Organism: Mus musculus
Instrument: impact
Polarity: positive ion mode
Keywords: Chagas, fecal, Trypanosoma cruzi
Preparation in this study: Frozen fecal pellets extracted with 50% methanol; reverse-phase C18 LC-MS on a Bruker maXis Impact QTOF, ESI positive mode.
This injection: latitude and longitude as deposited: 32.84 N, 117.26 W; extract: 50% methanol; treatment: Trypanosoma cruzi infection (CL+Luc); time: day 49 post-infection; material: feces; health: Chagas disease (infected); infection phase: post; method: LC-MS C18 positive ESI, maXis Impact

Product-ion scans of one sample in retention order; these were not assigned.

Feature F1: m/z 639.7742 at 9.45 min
++++ [above 50% of base peak]: [117.0956 / 175.1363 / 637.4252]
+++ [20-50%]: [87.0500 / 89.0639 / 99.0863 / 108.0900 / 115.0815 / 133.0901 / 177.1148 / 233.1789 / 389.2557 / 447.2948 / 505.3334 / 563.3771 / 637.6840 / 637.9338 / 638.1815]

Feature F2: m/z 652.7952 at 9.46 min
++++ [above 50% of base peak]: [117.0949 / 175.1370 / 389.2516 / 447.2933 / 505.3335 / 621.4197 / 649.4293 / 649.7637]
+++ [20-50%]: [99.0857 / 115.0798 / 133.0908 / 157.1279 / 313.2014 / 349.1859 / 563.3770 / 639.3963 / 649.0952 / 650.0969]

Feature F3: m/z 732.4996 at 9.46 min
++++ [above 50% of base peak]: [117.0951 / 175.1365]
+++ [20-50%]: [87.0505 / 99.0848 / 108.0907 / 115.0804 / 133.0898 / 137.1107 / 157.1259 / 233.1789 / 389.2494 / 447.2877 / 505.3343 / 563.3744 / 621.4210 / 678.4446 / 728.9948 / 729.4980]

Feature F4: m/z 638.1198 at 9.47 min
++++ [above 50% of base peak]: [117.0963 / 447.2950 / 635.4149 / 635.6594 / 635.9142]
+++ [20-50%]: [87.0500 / 99.0853 / 115.0801 / 133.0897 / 175.1370 / 233.1778 / 389.2515 / 505.3376 / 563.3754 / 621.4181 / 634.7529 / 635.0901 / 636.1644]

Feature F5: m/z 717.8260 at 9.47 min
++++ [above 50% of base peak]: [87.0500 / 89.0654 / 117.0962 / 133.0899 / 175.1384 / 177.1169 / 663.7684]
+++ [20-50%]: [99.0850 / 115.0796 / 157.1277 / 233.1799 / 349.1873 / 446.2888 / 447.2882 / 651.4293 / 697.4393 / 714.7850 / 715.4553]

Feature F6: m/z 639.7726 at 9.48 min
++++ [above 50% of base peak]: [117.0957 / 133.0906 / 157.1271 / 175.1373 / 389.2515 / 447.2943 / 505.3348 / 563.3749 / 621.4185 / 637.4299 / 637.6833 / 637.9337]
+++ [20-50%]: [87.0491 / 99.0854 / 115.0797 / 233.1765 / 421.2415 / 483.3039]

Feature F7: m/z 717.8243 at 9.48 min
++++ [above 50% of base peak]: [117.0952 / 133.0898 / 175.1379]
+++ [20-50%]: [87.0489 / 89.0651 / 99.0857 / 115.0805 / 144.0824 / 157.1257 / 177.1160 / 233.1778 / 435.2552 / 447.2921 / 663.4326 / 697.4360 / 711.4507 / 714.7881 / 715.4554]

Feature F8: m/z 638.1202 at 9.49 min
++++ [above 50% of base peak]: [117.0958 / 175.1380 / 389.2541 / 447.2953 / 505.3387 / 563.3788 / 621.4208 / 634.7523 / 635.0875 / 635.4110 / 635.6631 / 635.9133]
+++ [20-50%]: [133.0908 / 233.1779 / 425.2637 / 454.2852 / 595.3701 / 636.1656]

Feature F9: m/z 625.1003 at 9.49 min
++++ [above 50% of base peak]: [622.0297]
+++ [20-50%]: [623.0327]
++ [5-20%]: [87.0494 / 108.0905 / 115.0808 / 117.0956 / 133.0903 / 157.1275 / 175.1376 / 233.1777 / 389.2529 / 432.2729 / 447.2933 / 461.2983 / 505.3373 / 540.0084 / 563.3801 / 621.4193]

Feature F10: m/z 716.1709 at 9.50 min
++++ [above 50% of base peak]: [117.0966 / 133.0903 / 175.1369 / 177.1155 / 712.4630 / 712.7994 / 713.1368 / 713.4718]
+++ [20-50%]: [87.0489 / 99.0854 / 115.0803 / 157.1276 / 447.2922 / 477.3036 / 505.3316 / 651.4272 / 713.8052 / 714.4495]

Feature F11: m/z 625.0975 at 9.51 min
++++ [above 50% of base peak]: [622.0297]
+++ [20-50%]: [117.0955]
++ [5-20%]: [89.0650 / 115.0802 / 133.0902 / 157.1273 / 175.1374 / 313.2017 / 331.2117 / 389.2526 / 432.2755 / 447.2931 / 461.2942 / 505.3339 / 540.0094 / 563.3798 / 621.4163 / 623.0319]

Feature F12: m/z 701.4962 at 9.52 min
++++ [above 50% of base peak]: [698.4563]
+++ [20-50%]: [115.0797 / 117.0958 / 133.0894 / 157.1269 / 175.1366 / 698.1254 / 698.7958 / 698.9512 / 699.4567]
++ [5-20%]: [87.0495 / 89.0649 / 99.0845 / 233.1777 / 447.2916 / 505.3285 / 565.3572 / 699.1317]

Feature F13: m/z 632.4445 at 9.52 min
++++ [above 50% of base peak]: [117.0951 / 175.1378 / 389.2523 / 447.2925 / 505.3364 / 610.4107 / 629.4103 / 629.7456 / 630.0754]
+++ [20-50%]: [87.0490 / 99.0853 / 108.0912 / 115.0811 / 157.1266 / 563.3777 / 610.0755 / 621.4206 / 630.4145]

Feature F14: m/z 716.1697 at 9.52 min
++++ [above 50% of base peak]: [117.0956 / 712.4630 / 712.8014 / 713.1380]
+++ [20-50%]: [99.0856 / 133.0906 / 175.1368 / 177.1174 / 447.2959 / 713.4727]
++ [5-20%]: [157.1272 / 233.1797 / 389.2522 / 505.3356 / 563.3784 / 621.4193 / 663.4362 / 679.4626]

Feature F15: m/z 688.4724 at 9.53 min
++++ [above 50% of base peak]: [117.0959 / 133.0903 / 157.1273 / 175.1373 / 685.2089 / 685.4494]
+++ [20-50%]: [87.0487 / 99.0853 / 177.1185 / 233.1783 / 389.2501 / 405.2479 / 410.2601 / 439.2811 / 463.2901 / 681.4412 / 684.9625 / 685.7741]

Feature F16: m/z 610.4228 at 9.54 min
++++ [above 50% of base peak]: [115.0810 / 117.0951 / 175.1370 / 389.2513 / 447.2947 / 505.3352 / 563.3759]
+++ [20-50%]: [87.0497 / 108.0910 / 133.0892 / 157.1265 / 233.1768 / 313.2021 / 331.2142 / 381.2386 / 439.2811 / 449.2828 / 468.3034]

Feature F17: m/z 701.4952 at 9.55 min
++++ [above 50% of base peak]: [698.1247 / 698.4561]
+++ [20-50%]: [117.0955 / 175.1369 / 355.0724 / 447.2952 / 505.3344 / 697.7947 / 698.7975 / 698.9565 / 699.4499]
++ [5-20%]: [115.0801 / 133.0896 / 157.1263 / 177.1176 / 233.1774 / 389.2549 / 621.4200]

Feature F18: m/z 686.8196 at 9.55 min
++++ [above 50% of base peak]: [117.0954 / 133.0895 / 175.1371 / 683.4448 / 683.7851]
+++ [20-50%]: [99.0855 / 115.0805 / 157.1263 / 177.1161 / 391.2332 / 447.2920 / 505.3306 / 683.1170 / 683.1913 / 684.1207 / 684.4560 / 684.9639 / 685.2154]

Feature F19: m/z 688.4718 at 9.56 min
++++ [above 50% of base peak]: [87.0492 / 89.0650 / 99.0846 / 117.0956 / 133.0904 / 175.1364 / 447.2923 / 685.2106 / 685.4575]
+++ [20-50%]: [115.0817 / 157.1262 / 233.1776 / 389.2503 / 419.2644 / 563.3715 / 684.9643 / 685.7164 / 685.7718]

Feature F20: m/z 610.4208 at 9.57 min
++++ [above 50% of base peak]: [117.0954 / 175.1373 / 389.2535 / 447.2937 / 505.3324 / 563.3786]
+++ [20-50%]: [99.0861 / 115.0810 / 186.1297 / 313.2007 / 331.2133 / 333.1914 / 371.2412 / 390.2579 / 391.2356 / 410.2596 / 468.3019 / 506.3411]

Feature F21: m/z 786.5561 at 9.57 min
++++ [above 50% of base peak]: [117.0951 / 175.1372 / 389.2521 / 447.2944 / 505.3351 / 563.3770 / 621.4212 / 679.4613]
+++ [20-50%]: [99.0854 / 157.1088 / 157.1250 / 186.1277 / 233.1782 / 313.1998 / 331.2113 / 506.3376 / 680.4621 / 737.5031]

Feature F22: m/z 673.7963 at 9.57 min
++++ [above 50% of base peak]: [117.0956 / 671.9372 / 672.1848]
+++ [20-50%]: [87.0489 / 89.0642 / 99.0855 / 115.0800 / 133.0889 / 157.1266 / 175.1371 / 177.1172 / 233.1789 / 389.2486 / 419.2639 / 447.2924 / 477.3015 / 535.3444 / 670.7047]

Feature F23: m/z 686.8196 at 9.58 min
++++ [above 50% of base peak]: [117.0956 / 683.4457 / 683.7840]
+++ [20-50%]: [133.0890 / 157.1265 / 175.1367 / 389.2514 / 447.2939 / 505.3354 / 621.4172 / 679.4623 / 683.1178 / 684.1153 / 684.4589 / 684.9614 / 685.2137]
++ [5-20%]: [233.1787 / 469.2909]

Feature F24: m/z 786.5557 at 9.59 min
++++ [above 50% of base peak]: [117.0960 / 175.1374 / 389.2526 / 447.2941 / 505.3365 / 563.3793 / 621.4197 / 679.4609 / 737.5037]
+++ [20-50%]: [99.0858 / 115.0795 / 157.1093 / 157.1259 / 186.1278 / 233.1790 / 313.2018 / 331.2139 / 766.5098]

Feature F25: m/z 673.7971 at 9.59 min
++++ [above 50% of base peak]: [117.0957 / 133.0914 / 175.1374 / 505.3318 / 671.9403 / 672.1851]
+++ [20-50%]: [87.0482 / 99.0859 / 115.0798 / 157.1266 / 177.1171 / 389.2509 / 447.2907 / 563.3741 / 621.4151 / 670.4451 / 670.7062 / 670.9454]

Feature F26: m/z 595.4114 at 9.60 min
++++ [above 50% of base peak]: [117.0961 / 389.2524 / 447.2912 / 505.3364 / 563.3798]
+++ [20-50%]: [133.0907 / 157.1257 / 175.1364 / 186.1273 / 233.1783 / 331.2126 / 347.2061 / 405.2455 / 417.2656 / 463.2907 / 504.3265 / 564.3781 / 579.3690]

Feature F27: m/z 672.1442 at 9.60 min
++++ [above 50% of base peak]: [117.0954 / 133.0905 / 175.1364 / 389.2513 / 447.2899 / 505.3300 / 563.3737 / 668.7728 / 669.1104 / 669.4384]
+++ [20-50%]: [87.0495 / 99.0853 / 115.0794 / 157.1268 / 407.2309 / 621.4152 / 668.4313 / 670.4445]

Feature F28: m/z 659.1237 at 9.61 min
++++ [above 50% of base peak]: [87.0497 / 89.0653 / 115.0780 / 117.0957 / 133.0898 / 157.1266 / 175.1378 / 447.2931 / 477.3059 / 505.3389]
+++ [20-50%]: [99.0858 / 233.1776 / 389.2489 / 405.2526 / 419.2616 / 563.3794 / 651.4276 / 653.4099]

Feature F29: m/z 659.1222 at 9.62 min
++++ [above 50% of base peak]: [87.0493 / 99.0856 / 117.0956 / 133.0897 / 175.1368 / 389.2530 / 447.2941]
+++ [20-50%]: [89.0650 / 115.0808 / 157.1278 / 233.1776 / 396.2454 / 446.2919 / 477.3043 / 505.3347 / 563.3736 / 621.4221 / 651.4315]

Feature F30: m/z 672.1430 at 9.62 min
++++ [above 50% of base peak]: [117.0954 / 175.1375 / 447.2910 / 505.3311 / 668.4357 / 668.7739 / 669.1096 / 669.4343]
+++ [20-50%]: [115.0801 / 157.1263 / 233.1769 / 349.1849 / 389.2521 / 563.3757 / 621.4119 / 639.3917 / 669.9404 / 670.4434]

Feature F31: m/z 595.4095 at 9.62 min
++++ [above 50% of base peak]: [117.0956 / 389.2522 / 446.2870 / 447.2944 / 505.3357]
+++ [20-50%]: [157.1083 / 157.1241 / 175.1372 / 233.1776 / 313.2007 / 331.2053 / 359.2226 / 405.2453 / 438.2921 / 463.2910 / 475.3064 / 563.3788 / 579.3740]

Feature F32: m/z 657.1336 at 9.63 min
++++ [above 50% of base peak]: [117.0953 / 175.1375 / 653.7643 / 654.0974 / 654.4303]
+++ [20-50%]: [87.0492 / 99.0851 / 115.0808 / 133.0907 / 157.1243 / 233.1779 / 389.2532 / 447.2933 / 505.3347 / 563.3777 / 621.4188 / 653.4175 / 654.7705]

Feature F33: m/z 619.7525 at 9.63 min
++++ [above 50% of base peak]: [117.0963 / 175.1353 / 389.2514 / 447.2953 / 505.3350 / 540.0065 / 616.9038 / 617.4055]
+++ [20-50%]: [115.0818 / 233.1783 / 419.2252 / 477.9901 / 558.0211 / 563.3762 / 595.3921 / 595.7344 / 617.1531 / 617.9058]

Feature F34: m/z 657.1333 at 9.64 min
++++ [above 50% of base peak]: [117.0959 / 175.1374 / 389.2534 / 447.2947 / 505.3374 / 653.7660 / 654.0984 / 654.4265]
+++ [20-50%]: [99.0845 / 133.0899 / 157.1272 / 233.1781 / 396.2431 / 438.2903 / 563.3751 / 621.4170 / 653.4165 / 654.7670]

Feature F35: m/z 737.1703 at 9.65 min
++++ [above 50% of base peak]: [87.0493 / 99.0857 / 117.0962 / 133.0902 / 144.0829 / 157.1272 / 175.1358 / 389.2408 / 447.2902 / 505.3328 / 682.7784]
+++ [20-50%]: [233.1766 / 409.2666 / 432.2751 / 439.2759 / 496.3341 / 563.3695 / 683.1234]

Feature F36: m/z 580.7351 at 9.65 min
++++ [above 50% of base peak]: [117.0965 / 389.2525 / 447.2965 / 505.3365 / 563.3788]
+++ [20-50%]: [99.0866 / 108.0906 / 115.0802 / 157.1258 / 175.1373 / 361.2193 / 371.2400 / 395.2510 / 419.2633 / 424.2709 / 438.2863 / 453.2978 / 482.3156]

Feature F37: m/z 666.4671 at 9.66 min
++++ [above 50% of base peak]: [117.0952 / 175.1378 / 389.2502 / 447.2898 / 644.1011 / 644.4340 / 663.4321]
+++ [20-50%]: [99.0849 / 115.0791 / 133.0902 / 407.2274 / 505.3311 / 523.3120 / 563.3725 / 621.4182 / 644.7677 / 663.7658 / 664.0972]

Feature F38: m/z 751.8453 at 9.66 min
++++ [above 50% of base peak]: [117.0962 / 175.1365 / 711.9581]
+++ [20-50%]: [87.0497 / 99.0850 / 108.0899 / 115.0806 / 133.0895 / 157.1255 / 233.1791 / 447.2944 / 505.3354 / 563.3732 / 621.4169 / 679.4622 / 697.4561 / 697.7874 / 737.4971]

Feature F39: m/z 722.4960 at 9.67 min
++++ [above 50% of base peak]: [87.0492 / 99.0866 / 115.0807 / 117.0952 / 133.0905 / 157.1280 / 175.1383 / 177.1160 / 668.1082 / 719.4606]
+++ [20-50%]: [89.0652 / 461.2899 / 463.2899 / 593.3846 / 637.4094 / 668.4441 / 709.4730 / 719.7990]

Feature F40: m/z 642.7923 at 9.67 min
++++ [above 50% of base peak]: [117.0955 / 175.1371 / 389.2525 / 447.2936 / 505.3376 / 639.4203]
+++ [20-50%]: [99.0852 / 115.0803 / 133.0905 / 157.1263 / 313.2030 / 331.2116 / 563.3788 / 621.4199 / 639.6727 / 639.7611 / 639.9208 / 640.4203]

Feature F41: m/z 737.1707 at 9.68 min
++++ [above 50% of base peak]: [99.0850 / 115.0804 / 117.0959 / 133.0899 / 157.1252 / 175.1373 / 447.2909 / 682.7870]
+++ [20-50%]: [89.0651 / 233.1789 / 389.2511 / 505.3320 / 607.3947 / 621.4195 / 679.4672 / 681.4409 / 683.4421 / 735.4554]

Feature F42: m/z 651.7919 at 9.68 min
++++ [above 50% of base peak]: [117.0958 / 447.2951 / 648.4357 / 648.6913 / 648.9397 / 649.4318]
+++ [20-50%]: [157.1255 / 175.1374 / 389.2542 / 425.2659 / 454.2834 / 505.3349 / 563.3770 / 629.7537 / 648.7554 / 649.0881 / 649.1885 / 650.1708]

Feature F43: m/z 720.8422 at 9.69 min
++++ [above 50% of base peak]: [117.0964 / 133.0906 / 175.1368 / 717.4764 / 717.8080 / 718.1440 / 718.2311]
+++ [20-50%]: [87.0491 / 115.0802 / 157.1263 / 177.1154 / 233.1771 / 389.2457 / 477.3035 / 709.4730 / 717.1417 / 717.9784 / 718.4849]

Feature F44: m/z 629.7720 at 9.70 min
++++ [above 50% of base peak]: [627.9079 / 628.1605]
+++ [20-50%]: [117.0955 / 175.1376 / 389.2530 / 447.2937 / 505.3342]
++ [5-20%]: [87.0493 / 99.0853 / 115.0798 / 133.0897 / 157.1261 / 233.1788 / 391.2305 / 621.4185 / 626.4253 / 626.6714 / 626.9280]

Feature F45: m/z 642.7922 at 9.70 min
++++ [above 50% of base peak]: [117.0956 / 389.2526 / 447.2953 / 505.3353 / 639.4205 / 639.7603]
+++ [20-50%]: [175.1368 / 233.1790 / 374.2306 / 409.2685 / 432.2698 / 461.2922 / 490.3139 / 563.3745 / 609.3808 / 621.4194 / 639.0912 / 640.4186]

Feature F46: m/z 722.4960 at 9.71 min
++++ [above 50% of base peak]: [117.0958 / 133.0893 / 175.1377]
+++ [20-50%]: [87.0488 / 89.0652 / 99.0861 / 115.0798 / 157.1269 / 177.1160 / 233.1789 / 389.2485 / 447.2897 / 491.3075 / 505.3349 / 549.3578 / 563.3746 / 621.4232 / 668.1054]

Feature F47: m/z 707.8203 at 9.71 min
++++ [above 50% of base peak]: [87.0497 / 99.0865 / 115.0801 / 117.0952 / 133.0909 / 157.1265 / 175.1363 / 233.1785 / 432.2723 / 653.4227 / 681.4435]
+++ [20-50%]: [89.0656 / 177.1147 / 377.2155 / 490.3103 / 505.3302 / 695.4501 / 704.7858]

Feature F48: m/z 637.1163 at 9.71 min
++++ [above 50% of base peak]: [117.0958 / 133.0896 / 175.1378 / 389.2530 / 447.2946 / 634.0811]
+++ [20-50%]: [115.0802 / 157.1266 / 233.1781 / 432.2733 / 435.2541 / 493.2984 / 505.3344 / 621.4167 / 634.4163 / 634.7523 / 635.0853 / 635.4120]

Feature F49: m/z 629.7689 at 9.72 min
++++ [above 50% of base peak]: [117.0957 / 389.2529 / 447.2955 / 505.3328 / 627.9114 / 628.1595]
+++ [20-50%]: [87.0490 / 115.0796 / 157.1261 / 175.1370 / 391.2301 / 439.2821 / 449.2745 / 468.3025 / 563.3759 / 621.4183 / 623.3969 / 626.6752]

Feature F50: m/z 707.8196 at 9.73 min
++++ [above 50% of base peak]: [89.0651 / 99.0851 / 117.0964 / 133.0902 / 175.1373 / 447.2899 / 505.3326 / 653.4254]
+++ [20-50%]: [115.0803 / 144.0818 / 157.1261 / 177.1164 / 233.1788 / 417.2687 / 432.2700 / 433.2751 / 637.4189 / 651.4302]

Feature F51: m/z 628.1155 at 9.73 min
++++ [above 50% of base peak]: [99.0859 / 117.0957 / 175.1369 / 389.2536 / 439.2821 / 447.2930 / 505.3366 / 563.3799 / 621.4196 / 623.3992 / 624.7493]
+++ [20-50%]: [233.1784 / 391.2318 / 449.2719 / 497.3216 / 565.3574 / 625.0849 / 626.4212]

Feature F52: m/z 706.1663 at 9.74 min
++++ [above 50% of base peak]: [117.0958 / 175.1367 / 702.4601 / 702.7966 / 703.1308]
+++ [20-50%]: [99.0849 / 115.0807 / 133.0901 / 144.0814 / 157.1265 / 177.1158 / 233.1763 / 447.2846 / 505.3334 / 563.3751 / 621.4230 / 653.4216 / 703.4615]

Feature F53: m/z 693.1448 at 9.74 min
++++ [above 50% of base peak]: [115.0798 / 117.0954 / 133.0899 / 157.1257 / 175.1363 / 419.2656 / 690.4524]
+++ [20-50%]: [87.0491 / 89.0652 / 99.0860 / 177.1165 / 233.1782 / 361.2200 / 461.2867 / 477.3054 / 563.3766 / 651.4294 / 691.4573]

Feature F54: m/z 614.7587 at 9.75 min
++++ [above 50% of base peak]: [117.0958 / 175.1366 / 389.2545 / 447.2950 / 505.3354 / 563.3768]
+++ [20-50%]: [87.0496 / 115.0793 / 157.1256 / 233.1795 / 331.2112 / 388.2469 / 405.2475 / 417.2684 / 463.2885 / 521.3292 / 533.3514 / 579.3716]

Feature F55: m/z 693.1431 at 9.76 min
++++ [above 50% of base peak]: [89.0649 / 99.0857 / 115.0799 / 117.0956 / 133.0906 / 175.1375 / 177.1163]
+++ [20-50%]: [389.2499 / 405.2476 / 419.2645 / 424.2713 / 447.2897 / 477.3044 / 505.3317 / 563.3730 / 651.4308 / 667.4233 / 690.4478]

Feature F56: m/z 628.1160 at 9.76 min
++++ [above 50% of base peak]: [389.2539 / 447.2948 / 624.7466 / 625.0827]
+++ [20-50%]: [117.0959 / 175.1378 / 313.2011 / 331.2114 / 391.2315 / 410.2605 / 439.2783 / 505.3345 / 563.3778 / 621.4216 / 623.4007 / 624.4108 / 625.4166 / 626.4205]

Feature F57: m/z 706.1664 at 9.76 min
++++ [above 50% of base peak]: [702.4618 / 702.7964 / 703.1290]
+++ [20-50%]: [99.0853 / 117.0964 / 157.1252 / 175.1375 / 389.2541 / 447.2925 / 505.3325 / 563.3785 / 679.4573 / 703.4636]
++ [5-20%]: [115.0804 / 133.0900 / 233.1765 / 498.3091 / 621.4178]

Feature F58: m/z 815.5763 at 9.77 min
++++ [above 50% of base peak]: [117.0957 / 175.1368 / 389.2538 / 447.2947 / 505.3362 / 563.3781 / 621.4187 / 679.4580 / 737.5038]
+++ [20-50%]: [115.0801 / 157.1084 / 157.1265 / 186.1275 / 233.1777 / 331.2119 / 622.4219 / 738.5061 / 795.5486]

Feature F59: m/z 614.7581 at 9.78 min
++++ [above 50% of base peak]: [117.0955 / 389.2517 / 447.2953 / 505.3354 / 563.3780]
+++ [20-50%]: [133.0901 / 157.1268 / 175.1360 / 313.2020 / 331.2128 / 347.2063 / 388.2466 / 405.2478 / 409.2689 / 417.2652 / 446.2899 / 463.2893 / 521.3312]

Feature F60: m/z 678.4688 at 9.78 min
++++ [above 50% of base peak]: [675.4465 / 675.9470]
+++ [20-50%]: [117.0955 / 133.0905 / 157.1280 / 175.1371 / 675.6944 / 676.1959 / 676.4496]
++ [5-20%]: [87.0493 / 99.0850 / 108.0908 / 115.0806 / 177.1149 / 389.2574 / 405.2456 / 447.2950 / 453.2917]

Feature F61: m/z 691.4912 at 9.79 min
++++ [above 50% of base peak]: [117.0959 / 687.7862 / 688.1235 / 688.4562]
+++ [20-50%]: [87.0488 / 99.0856 / 157.1274 / 175.1369 / 233.1762 / 389.2484 / 447.2925 / 476.2967 / 505.3299 / 563.3755 / 621.4188 / 679.4585 / 688.7932]
++ [5-20%]: [639.4012]

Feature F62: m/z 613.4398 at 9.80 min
++++ [above 50% of base peak]: [117.0962 / 389.2539 / 447.2939 / 505.3337]
+++ [20-50%]: [99.0851 / 133.0913 / 157.1270 / 175.1362 / 233.1796 / 388.2468 / 405.2463 / 417.2677 / 463.2854 / 521.3314 / 563.3790 / 579.3717 / 610.0737 / 611.3914]

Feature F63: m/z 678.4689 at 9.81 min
++++ [above 50% of base peak]: [117.0956 / 675.4455 / 675.9523]
+++ [20-50%]: [87.0497 / 99.0850 / 115.0807 / 133.0903 / 157.1260 / 175.1360 / 177.1163 / 389.2516 / 447.2940 / 505.3345 / 563.3792 / 675.6910 / 676.4520]
++ [5-20%]: [621.4237 / 676.1929]

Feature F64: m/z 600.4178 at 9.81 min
++++ [above 50% of base peak]: [117.0959 / 389.2532 / 447.2944 / 505.3353 / 563.3790]
+++ [20-50%]: [108.0917 / 115.0799 / 175.1377 / 313.2006 / 361.2197 / 371.2401 / 395.2545 / 409.2725 / 424.2790 / 453.2969 / 477.3055 / 535.3467 / 593.3851]

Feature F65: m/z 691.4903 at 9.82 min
++++ [above 50% of base peak]: [687.7885 / 688.1206 / 688.4565]
+++ [20-50%]: [99.0852 / 117.0955 / 175.1364 / 349.1874 / 389.2511 / 447.2913 / 505.3307 / 534.3397 / 563.3726 / 621.4189 / 679.4575 / 688.7883]
++ [5-20%]: [407.2263 / 418.2552 / 476.2981]

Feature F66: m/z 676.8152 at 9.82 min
++++ [above 50% of base peak]: [117.0953 / 175.1365 / 447.2949 / 673.4459 / 673.7823 / 674.2059 / 674.4554]
+++ [20-50%]: [99.0847 / 133.0901 / 157.1268 / 389.2517 / 505.3359 / 563.3804 / 621.4182 / 653.4122 / 673.1122 / 673.9550 / 674.1183]

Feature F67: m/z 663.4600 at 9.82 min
++++ [above 50% of base peak]: [117.0959 / 389.2534 / 505.3341]
+++ [20-50%]: [87.0493 / 99.0856 / 115.0804 / 133.0907 / 157.1280 / 175.1364 / 233.1766 / 361.2211 / 405.2498 / 419.2601 / 433.2786 / 447.2935 / 563.3784 / 621.4176 / 651.4376]

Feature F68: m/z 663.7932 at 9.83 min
++++ [above 50% of base peak]: [115.0807 / 117.0961 / 133.0902 / 157.1258 / 175.1365 / 389.2519 / 447.2937 / 505.3350]
+++ [20-50%]: [87.0495 / 89.0650 / 99.0848 / 233.1772 / 419.2639 / 433.2810 / 491.3192 / 563.3781 / 593.3884 / 621.4184]

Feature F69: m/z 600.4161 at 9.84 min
++++ [above 50% of base peak]: [117.0957 / 389.2523 / 447.2979 / 505.3334 / 563.3772]
+++ [20-50%]: [157.1096 / 175.1366 / 313.1995 / 361.2222 / 371.2427 / 419.2635 / 424.2753 / 453.2949 / 477.3046 / 482.3122 / 506.3427 / 535.3452 / 593.3862]

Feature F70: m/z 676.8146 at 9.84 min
++++ [above 50% of base peak]: [117.0957 / 175.1367 / 389.2528 / 447.2946 / 673.1119 / 673.4467 / 673.7808 / 674.2053 / 674.4530]
+++ [20-50%]: [133.0898 / 483.3043 / 505.3364 / 563.3800 / 621.4188 / 653.4123 / 673.9559 / 674.1155 / 674.7077]

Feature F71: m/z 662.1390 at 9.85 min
++++ [above 50% of base peak]: [99.0852 / 115.0796 / 117.0950 / 133.0901 / 157.1268 / 175.1370 / 389.2550 / 447.2952 / 505.3358 / 563.3754 / 621.4213 / 658.7764 / 659.1071 / 659.4432]
+++ [20-50%]: [432.2726 / 433.2796 / 435.2589 / 519.3293]

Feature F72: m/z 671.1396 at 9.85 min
++++ [above 50% of base peak]: [117.0957 / 175.1374 / 389.2512 / 447.2947 / 505.3346 / 668.4423]
+++ [20-50%]: [99.0855 / 133.0895 / 157.1254 / 233.1784 / 363.2008 / 595.3701 / 648.7684 / 649.1016 / 653.4109 / 668.1001 / 668.7701 / 669.4332]

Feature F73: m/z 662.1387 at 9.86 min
++++ [above 50% of base peak]: [117.0959 / 133.0905 / 175.1368 / 389.2522 / 403.2503 / 447.2934 / 505.3345 / 563.3776 / 621.4194 / 658.7714 / 659.1040 / 659.4390]
+++ [20-50%]: [115.0808 / 157.1283 / 233.1793 / 551.3387 / 609.3879 / 658.4367]

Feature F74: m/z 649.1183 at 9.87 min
++++ [above 50% of base peak]: [117.0955 / 175.1375 / 389.2533 / 505.3358]
+++ [20-50%]: [99.0853 / 108.0908 / 115.0799 / 157.1264 / 233.1796 / 419.2614 / 433.2777 / 439.2773 / 447.2945 / 477.3061 / 563.3765 / 621.4254 / 646.4221 / 647.4355]
